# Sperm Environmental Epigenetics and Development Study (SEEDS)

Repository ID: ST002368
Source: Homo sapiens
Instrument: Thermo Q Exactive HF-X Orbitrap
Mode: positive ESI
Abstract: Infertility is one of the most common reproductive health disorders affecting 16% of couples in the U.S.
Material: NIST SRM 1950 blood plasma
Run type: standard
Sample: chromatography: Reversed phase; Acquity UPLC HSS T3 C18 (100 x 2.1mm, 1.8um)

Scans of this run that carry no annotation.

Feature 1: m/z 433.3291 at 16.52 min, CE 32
54.8910:1,57.0691:1,80.9479:3,81.0692:2,82.9441:2,95.0850:2,97.1000:2,109.1002:3,136.8680:1,283.2647:3,347.7944:2,401.2249:2,415.3525:4,433.3307:100

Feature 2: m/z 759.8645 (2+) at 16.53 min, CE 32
291.8062:6,405.8748:10,435.9179:10,439.9163:30,453.9262:9,584.8997:6,596.8965:17,597.9055:7,598.8907:100,599.8925:29,600.8910:9,757.8677:21,759.8696:8,920.8398:10

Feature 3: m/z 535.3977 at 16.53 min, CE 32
80.9482:3,81.0708:2,104.1076:2,109.1012:2,225.8482:2,253.1432:4,254.1460:3,255.1562:70,283.1877:18,303.2339:2,339.2548:5,517.3961:3,521.1696:3,535.3982:100

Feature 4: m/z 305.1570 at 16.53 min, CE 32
51.9403:6,67.9350:10,84.9376:4,201.8658:13,202.8734:26,203.8801:9,218.8678:33,219.8746:13,220.8839:47,221.8844:5,234.8998:8,242.9046:7,290.9635:12,305.1594:100

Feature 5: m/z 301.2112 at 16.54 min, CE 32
189.0062:1,269.1085:1,301.2107:100

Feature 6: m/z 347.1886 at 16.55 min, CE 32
118.9800:32,132.9958:34,144.9954:24,147.0113:28,160.9910:47,169.0327:22,172.9910:42,175.0068:66,176.9855:79,179.0012:28,187.0087:31,191.0014:72,315.1650:70,333.1760:100

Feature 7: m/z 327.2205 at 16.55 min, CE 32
56.9651:3,98.9842:9,174.9928:3,295.1944:46,313.2050:100,327.2223:10

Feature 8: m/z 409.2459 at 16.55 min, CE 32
116.9847:11,131.0001:11,158.9957:24,170.9957:21,173.0109:33,174.9901:31,177.0054:14,185.0121:14,187.0264:12,189.0057:31,313.1671:70,331.1778:100,345.1958:17,349.1876:44

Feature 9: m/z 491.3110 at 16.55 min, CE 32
77.9689:39,116.9926:10,122.8325:12,122.8549:8,149.9897:11,211.0723:67,211.1309:20,229.0455:10,267.1341:16,268.1409:100,269.1486:69,473.3625:8

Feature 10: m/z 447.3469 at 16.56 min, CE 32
69.0700:31,81.0701:35,93.0699:24,95.0854:33,105.0699:22,119.0861:28,133.1010:30,147.1168:23,161.1326:24,175.1489:22,387.3253:40,393.3150:28,411.3261:100,429.3352:65

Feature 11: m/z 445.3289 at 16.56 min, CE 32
57.0702:1,69.0703:1,73.0466:1,80.9480:1,81.0700:1,146.9750:1,297.9088:1,302.7799:1,312.8458:1,337.1824:1,357.2126:2,359.0349:2,413.2497:2,445.3311:100

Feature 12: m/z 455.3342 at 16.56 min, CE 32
50.5893:3,50.5953:1,455.3336:100

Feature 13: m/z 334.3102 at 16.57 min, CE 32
67.0544:30,81.0700:63,83.0851:14,95.0856:67,107.0851:16,109.1013:60,121.1017:24,123.1170:41,135.1174:23,137.1333:21,149.1319:17,163.1481:13,317.2838:100,334.3141:79

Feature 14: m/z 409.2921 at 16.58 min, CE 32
116.9859:4,131.0012:4,158.9971:7,170.9978:6,173.0126:8,174.9924:7,177.0059:5,189.0068:7,203.0238:4,313.1684:16,331.1777:26,345.1927:4,349.1888:12,409.2945:100

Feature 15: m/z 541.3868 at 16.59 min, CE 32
441.2960:1,523.3780:2,541.3865:100

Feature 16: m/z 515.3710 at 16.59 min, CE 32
80.9490:1,90.0475:1,113.9658:1,156.9547:2,237.1494:4,291.1947:1,455.3318:1,472.2888:3,497.3570:1,515.3723:100

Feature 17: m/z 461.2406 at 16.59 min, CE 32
134.9589:8,148.9740:15,150.9900:38,158.9952:6,166.9849:30,170.9952:6,173.0108:8,194.9799:100,233.0338:13,237.1145:8,247.0475:11,341.2000:10,341.3049:12,415.2353:22

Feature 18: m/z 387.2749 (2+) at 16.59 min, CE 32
57.0701:53,71.0856:49,81.0699:25,85.1012:38,95.0856:47,97.1011:23,109.1015:29,208.9949:36,241.0218:100,242.0199:30,254.1447:77,254.6458:26,433.2460:43,434.2434:30

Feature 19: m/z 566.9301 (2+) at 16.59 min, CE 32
85.1013:19,95.0857:31,109.1014:21,241.0216:63,242.0199:29,254.1452:73,254.6448:41,267.2687:20,387.2758:100,387.7755:73,388.2747:39,433.2473:32,434.2442:36,507.2795:21

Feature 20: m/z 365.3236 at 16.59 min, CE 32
63.0420:1,81.0522:3,99.0628:11,202.8731:2,218.8679:4,219.8692:1,220.8823:2,291.2884:1,318.9265:1,336.9307:7,337.9343:1,347.3130:1,365.3267:100

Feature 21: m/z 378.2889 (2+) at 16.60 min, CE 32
112.0281:69,114.0661:22,131.0005:8,223.0486:16,245.1584:46,245.6601:10,314.1647:17,323.2253:9,332.1754:34,341.2292:6,346.1888:5,349.4019:7,350.1826:15,378.2903:100

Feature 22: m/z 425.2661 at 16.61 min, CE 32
64.0967:1,95.0857:1,100.9532:1,113.0211:6,144.9985:2,281.1362:1,325.2132:1,353.2440:16,365.1927:6,389.3489:1,393.2513:1,411.2599:4,425.2699:100

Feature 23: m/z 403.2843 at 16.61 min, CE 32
81.0697:56,93.0700:42,95.0857:60,107.0859:43,119.0856:59,121.1011:59,131.0852:44,133.1010:66,135.1167:46,147.1169:46,161.1324:56,175.1473:41,313.2531:100,331.2635:48

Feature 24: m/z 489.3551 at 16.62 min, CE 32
95.0849:2,148.9555:2,191.1072:3,209.1155:8,237.1481:2,239.1653:4,247.1686:3,265.1763:7,303.2340:5,321.2393:10,344.2052:2,379.2162:2,446.2827:2,489.3596:100

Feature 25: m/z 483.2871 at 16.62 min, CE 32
71.0856:30,80.9486:47,83.0855:30,88.0763:44,104.1071:49,451.3099:100,465.3713:58

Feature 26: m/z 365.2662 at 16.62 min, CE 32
81.0333:10,172.9900:10,191.0014:22,202.8729:26,218.8677:57,219.8676:8,220.8840:26,225.0230:8,227.0385:13,267.0672:9,318.9221:16,336.9318:100,337.9323:15,365.2637:93

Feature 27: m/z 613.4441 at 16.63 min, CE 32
90.0418:2,152.0907:2,253.0976:4,295.1080:5,297.1233:6,327.1375:3,334.2211:2,335.2185:7,337.2397:2,581.2490:5,613.4519:100

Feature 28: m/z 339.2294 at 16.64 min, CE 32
131.0006:10,170.9939:11,174.9901:17,185.0117:15,189.0056:25,199.0274:11,202.8741:9,203.0216:14,220.8843:10,304.9420:7,310.9299:11,322.9518:10,337.1649:6,339.2262:100

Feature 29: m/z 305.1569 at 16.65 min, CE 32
51.9404:6,67.9352:9,201.8663:11,202.8736:26,203.8799:8,216.8913:5,218.8683:31,219.8757:11,220.8841:42,221.8859:3,234.9003:7,242.9050:5,290.9626:10,305.1591:100

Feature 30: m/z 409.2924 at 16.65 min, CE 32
67.0548:1,80.9480:2,81.0703:1,95.0855:2,107.0855:1,109.1008:1,302.7994:1,317.2843:2,336.1865:1,337.1779:1,341.1854:3,409.2938:100

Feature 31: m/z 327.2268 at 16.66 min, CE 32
98.9844:8,105.0336:30,137.0235:100,215.0704:79,249.1493:7

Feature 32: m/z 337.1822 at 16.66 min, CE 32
72.9372:4,170.9960:6,174.9901:3,185.0117:6,189.0055:8,199.0287:4,202.8733:4,218.8678:3,305.2332:4,323.2426:12,331.1364:3,333.1498:11,335.1655:50,337.1809:100

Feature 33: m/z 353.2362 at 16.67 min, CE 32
56.9651:3,321.2101:100,339.2206:64

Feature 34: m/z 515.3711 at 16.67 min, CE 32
80.9480:2,81.0696:1,95.0862:1,156.0994:1,156.9550:1,219.1358:1,235.1303:20,237.1468:4,291.1934:3,303.2313:2,319.2245:1,321.2411:2,503.1386:1,515.3785:100

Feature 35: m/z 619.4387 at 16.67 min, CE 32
59.0496:4,72.9370:2,264.2698:4,310.3112:4,323.2430:3,333.1516:6,335.1671:25,336.1851:5,337.1827:100,355.1925:41,369.2082:10

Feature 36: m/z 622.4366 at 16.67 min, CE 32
155.9618:5,171.9924:7,186.0093:6,190.0033:11,200.0262:5,204.0195:4,240.0549:5,336.1541:5,337.1744:5,338.1687:9,339.1842:4,340.1805:100,358.1918:14,372.2075:7

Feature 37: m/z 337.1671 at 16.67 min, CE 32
72.9375:10,170.9963:8,174.9901:6,185.0111:10,189.0059:13,202.8742:7,218.8679:8,237.0563:6,290.9664:6,305.2310:9,323.2428:20,331.1355:6,333.1502:24,335.1661:100

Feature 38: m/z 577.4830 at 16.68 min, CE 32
67.0545:27,69.0699:39,81.0700:72,83.0858:34,95.0857:48,97.1014:30,105.0698:26,109.1012:28,119.0857:31,121.1013:37,123.1168:43,147.1169:100,165.1275:62,184.0739:27

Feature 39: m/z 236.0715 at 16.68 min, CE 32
67.0542:53,81.0697:70,83.9306:44,95.0854:100,107.9613:85,109.1010:61,119.9509:45,123.1161:42,130.9415:57,189.9569:45,207.9664:58,218.1978:34

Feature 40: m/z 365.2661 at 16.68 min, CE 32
63.0418:13,81.0338:13,81.0519:19,99.0628:100,202.8727:7,218.8674:12,291.2856:18,336.9303:19,347.3127:13

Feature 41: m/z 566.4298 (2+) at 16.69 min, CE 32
81.0700:22,95.0856:37,97.1012:22,109.1013:24,254.1451:22,267.2681:30,339.1990:22,341.3039:100,387.2757:46,387.7761:23,415.2357:31,433.2458:50,434.2453:24,507.2828:35

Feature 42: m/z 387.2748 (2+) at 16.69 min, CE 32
57.0701:99,71.0856:89,81.0700:46,85.1012:61,95.0856:83,97.1011:39,109.1015:47,241.0217:53,254.1457:30,341.3055:69,415.2349:39,433.2451:100,434.2447:60,489.2730:36

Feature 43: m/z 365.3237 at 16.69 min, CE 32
63.0420:1,81.0524:2,99.0629:8,202.8740:1,218.8680:1,291.2878:2,318.9207:1,336.9291:1,347.3153:1,365.3236:100

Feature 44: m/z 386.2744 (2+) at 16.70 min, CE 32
57.0702:46,71.0857:44,81.0700:22,85.1012:29,95.0854:40,109.1013:21,164.9845:44,239.0219:21,339.1984:39,341.3057:34,357.2089:47,413.2357:22,431.2459:100,487.2727:20

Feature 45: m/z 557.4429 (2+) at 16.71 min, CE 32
81.0700:8,95.0856:20,109.1013:8,112.0282:12,121.1017:6,131.0019:7,223.0488:6,245.1592:17,323.2276:12,341.2289:8,378.2890:100,378.7906:32,415.2642:5,539.4437:7

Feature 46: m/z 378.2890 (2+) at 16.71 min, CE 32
57.0700:11,71.0856:10,95.0856:7,112.0281:21,131.0015:14,223.0493:12,245.1583:34,314.1646:7,323.2245:19,332.1750:12,341.2314:19,350.1678:8,378.2851:100,415.2740:9

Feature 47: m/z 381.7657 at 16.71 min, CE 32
298.9902:100

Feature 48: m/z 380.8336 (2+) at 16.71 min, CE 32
96.7255:79,136.3100:73,302.8091:100

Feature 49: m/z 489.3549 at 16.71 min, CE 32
95.0852:4,191.1058:3,209.1161:7,237.1460:63,247.1703:5,265.1779:10,275.1985:8,303.2317:6,321.2424:12,373.2332:10,433.2480:8,445.3691:3,471.4231:4,489.3574:100

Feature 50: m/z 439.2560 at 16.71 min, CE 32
80.9479:100,381.2951:2,389.3414:2

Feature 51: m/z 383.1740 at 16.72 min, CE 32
185.1265:80,216.1226:100,372.4320:83

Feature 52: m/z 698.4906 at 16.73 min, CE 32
171.9950:6,185.0141:9,186.0132:8,189.0093:8,190.0081:8,264.2678:13,338.1723:9,339.1867:15,340.1819:100,341.3046:39,342.3118:10,360.2107:8,416.2350:9,432.2330:9

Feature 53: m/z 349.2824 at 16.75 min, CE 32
136.9033:1,349.2821:100

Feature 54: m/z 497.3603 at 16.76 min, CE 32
104.1072:28,184.0745:52,185.0764:13,246.1599:61,274.1901:100

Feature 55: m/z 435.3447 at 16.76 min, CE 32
67.0545:2,71.0862:2,80.9485:2,81.0701:2,95.0858:2,109.1018:2,123.0764:1,173.1327:1,392.4366:1,399.3307:1,417.3461:3,423.2519:2,435.3457:100

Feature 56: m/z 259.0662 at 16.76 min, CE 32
82.9450:4,167.0199:9,183.0145:5,185.0300:34,197.0294:16,201.0252:8,201.8664:6,213.0274:4,215.0402:100,218.8689:11,219.8754:13,227.0482:11,231.0392:5,245.0505:99

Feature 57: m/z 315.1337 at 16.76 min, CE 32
223.0855:18,225.1042:14,227.1247:18,239.0817:39,240.0869:19,241.0977:42,254.1048:27,255.1129:100,283.1071:38,285.0877:48,297.1236:14,299.1027:74,300.1112:54,301.0624:15

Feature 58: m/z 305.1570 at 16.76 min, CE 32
51.9402:4,67.9350:8,201.8648:9,202.8735:19,203.8803:7,216.8889:4,218.8684:26,219.8754:9,220.8841:33,221.8839:4,234.8986:5,242.9060:4,290.9630:9,305.1586:100

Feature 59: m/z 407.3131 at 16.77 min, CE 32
136.9723:1,182.9770:1,407.3132:100

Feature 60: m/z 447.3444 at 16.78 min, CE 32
80.9481:97,81.0698:46,91.0558:66,95.0859:52,107.0859:52,119.0875:61,302.7898:57,415.3546:100,429.3606:41

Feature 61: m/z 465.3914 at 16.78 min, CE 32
80.9482:100,81.0703:21,124.9425:23,370.3266:23,405.1240:25,415.3549:48,423.1364:35

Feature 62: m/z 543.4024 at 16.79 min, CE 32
72.9382:1,80.9480:1,82.9435:1,86.0955:1,104.1074:1,135.8404:1,135.8605:1,192.8944:1,298.7126:1,302.8140:1,443.3107:1,525.3981:3,543.4025:100

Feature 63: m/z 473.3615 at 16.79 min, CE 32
80.9479:100,113.9605:65,199.0266:69,234.0835:67,263.9257:61

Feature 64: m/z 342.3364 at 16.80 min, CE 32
57.0699:5,71.0854:4,85.1014:3,95.0855:2,283.2632:100,328.2271:3,342.3348:52

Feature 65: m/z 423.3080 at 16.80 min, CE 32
80.9480:2,82.9460:1,174.9907:1,189.0087:1,255.9711:1,327.1834:3,345.1977:3,363.2055:2,387.1838:1,391.2157:3,423.3113:100

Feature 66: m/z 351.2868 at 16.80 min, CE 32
202.8740:70,203.8776:12,218.8682:67,219.8711:18,220.8842:71,234.9001:12,258.8655:13,272.9839:11,274.9808:18,304.9424:78,305.9457:13,322.9566:100,323.9560:15,351.2892:56

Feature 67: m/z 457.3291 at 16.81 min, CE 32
80.9476:11,81.0698:4,95.0846:5,99.0812:4,220.2407:4,302.7690:5,327.2256:26,399.2493:100,439.3574:23

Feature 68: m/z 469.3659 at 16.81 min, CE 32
80.9477:1,186.0673:2,187.0724:1,305.2838:1,306.2856:1,329.1725:1,398.1488:1,415.3624:1,469.3630:100

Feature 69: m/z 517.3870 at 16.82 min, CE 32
219.1370:3,235.1320:2,237.1463:100,239.1635:3,293.2079:4,303.2305:13,321.2399:7,399.2507:3,517.3876:92

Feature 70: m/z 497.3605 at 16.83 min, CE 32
104.1073:41,184.0737:61,199.0207:64,246.1588:59,274.1906:100

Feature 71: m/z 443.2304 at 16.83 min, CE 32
80.9479:18,118.0852:10,170.9948:21,174.9905:12,185.0105:21,189.0042:14,197.1260:9,199.0268:12,203.0192:14,209.0836:12,302.7860:12,337.1699:15,339.1833:100,357.1923:16

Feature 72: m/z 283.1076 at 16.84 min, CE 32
57.0697:3,89.0595:3,198.0791:6,210.0891:3,212.0956:8,213.1022:15,225.0651:3,226.0732:22,227.1192:6,229.0958:9,240.0900:13,241.0972:100,255.1126:22,283.1056:81

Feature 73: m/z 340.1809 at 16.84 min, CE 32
100.1124:100,146.1183:26,155.9607:20,167.0339:31,186.0084:18,190.0041:37,203.8750:49,219.8691:26,221.8847:35,281.2480:26,305.9403:33,308.1216:18,311.9315:34,323.9520:35

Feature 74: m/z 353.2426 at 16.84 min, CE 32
80.9472:100,82.9435:36,95.0851:51,157.0144:34,189.0057:39,204.8705:43,220.8669:35,222.8802:64,266.9807:51,274.9765:78,276.9736:40,306.9395:85,321.2107:71,324.9493:96

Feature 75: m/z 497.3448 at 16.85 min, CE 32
104.1068:7,163.0003:10,181.0111:13,184.0723:10,199.0215:100,246.1596:18,273.1816:7,274.1898:29,465.3249:3

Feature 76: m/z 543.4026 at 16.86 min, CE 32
104.1070:1,135.8392:1,139.0368:1,184.0730:1,245.1526:1,263.1629:1,302.7710:1,303.2366:1,319.2255:1,321.2395:3,413.2667:1,525.3900:1,543.4024:100

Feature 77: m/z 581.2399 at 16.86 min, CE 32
225.1025:24,241.0970:9,251.1192:13,253.0965:85,283.1083:16,295.1076:100,297.1235:65,402.1826:11,447.1839:9,449.1989:6,463.2127:41,522.2264:19,537.2504:36,581.2346:70

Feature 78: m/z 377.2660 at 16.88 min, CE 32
80.9480:43,95.0852:40,159.0120:63,161.0295:39,202.8728:74,220.8832:38,264.9644:74,265.0500:100,278.9415:66,296.9491:97,314.9635:53,316.9614:60,331.1743:45,349.4071:74

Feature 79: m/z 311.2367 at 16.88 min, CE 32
95.0854:14,131.0857:13,157.1012:11,159.0804:21,171.1167:13,185.1328:13,197.1321:13,199.1478:13,209.1329:11,211.1461:16,213.1641:12,223.1489:16,267.2114:19,293.2260:100

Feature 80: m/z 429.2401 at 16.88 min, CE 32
73.0469:5,80.9477:6,155.0315:31,165.0911:25,173.0091:6,173.0421:100,191.0540:6,191.1059:5,285.1665:48,303.1797:5,359.0288:7,397.1918:5,397.2947:85,415.3011:5

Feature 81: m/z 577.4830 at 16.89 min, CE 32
67.0545:31,69.0700:46,81.0699:55,83.0855:36,93.0701:29,95.0855:51,97.1011:45,109.1012:29,121.1012:55,139.1119:50,203.1284:42,279.2318:28,559.4726:46,577.4902:100

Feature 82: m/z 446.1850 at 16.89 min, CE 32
155.9617:10,168.9703:4,169.9783:5,178.0211:3,181.9772:3,186.0090:3,189.0160:7,195.9952:3,204.0224:5,301.1406:9,302.1431:9,413.2659:41,414.2693:100,414.3965:4

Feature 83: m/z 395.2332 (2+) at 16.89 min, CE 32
57.0698:100,71.0855:100,80.9477:74,86.1550:56,98.8199:95,98.8326:81,149.0238:66,369.4749:60

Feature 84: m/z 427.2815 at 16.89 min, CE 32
69.0702:71,189.1287:70,213.9757:72,351.2008:100,355.2636:93,395.3075:80

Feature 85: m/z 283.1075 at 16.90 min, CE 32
57.0700:3,89.0593:2,198.0798:5,210.0901:3,212.0946:7,213.1023:14,225.0640:2,226.0737:22,227.1198:7,229.0979:8,240.0894:13,241.0972:100,255.1129:20,283.1060:74

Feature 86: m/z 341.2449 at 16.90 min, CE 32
73.0368:1,341.2448:100

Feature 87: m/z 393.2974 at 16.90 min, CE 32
281.1745:3,393.2975:100

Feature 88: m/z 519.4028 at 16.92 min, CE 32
104.1057:3,184.0720:3,239.1617:100,303.2296:16,519.4058:60

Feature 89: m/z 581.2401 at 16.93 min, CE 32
225.1025:25,241.0968:9,251.1192:14,253.0967:83,283.1068:18,295.1079:100,297.1234:62,402.1807:13,446.1692:9,447.1835:10,463.2126:41,522.2261:18,537.2512:36,581.2326:70

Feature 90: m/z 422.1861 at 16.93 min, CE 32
57.0700:38,72.9370:37,80.9477:100,81.0697:43,97.1018:36,109.1009:32,149.0248:46,155.9618:65,181.9795:51,204.0203:42,279.9820:67,302.8005:51,306.7861:33,403.3509:44

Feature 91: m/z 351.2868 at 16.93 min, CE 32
80.9480:12,201.8664:13,202.8734:74,203.8759:16,218.8686:71,219.8729:15,220.8839:68,230.8694:11,258.8633:14,274.9811:17,304.9426:72,305.9441:14,322.9570:100,323.9555:15
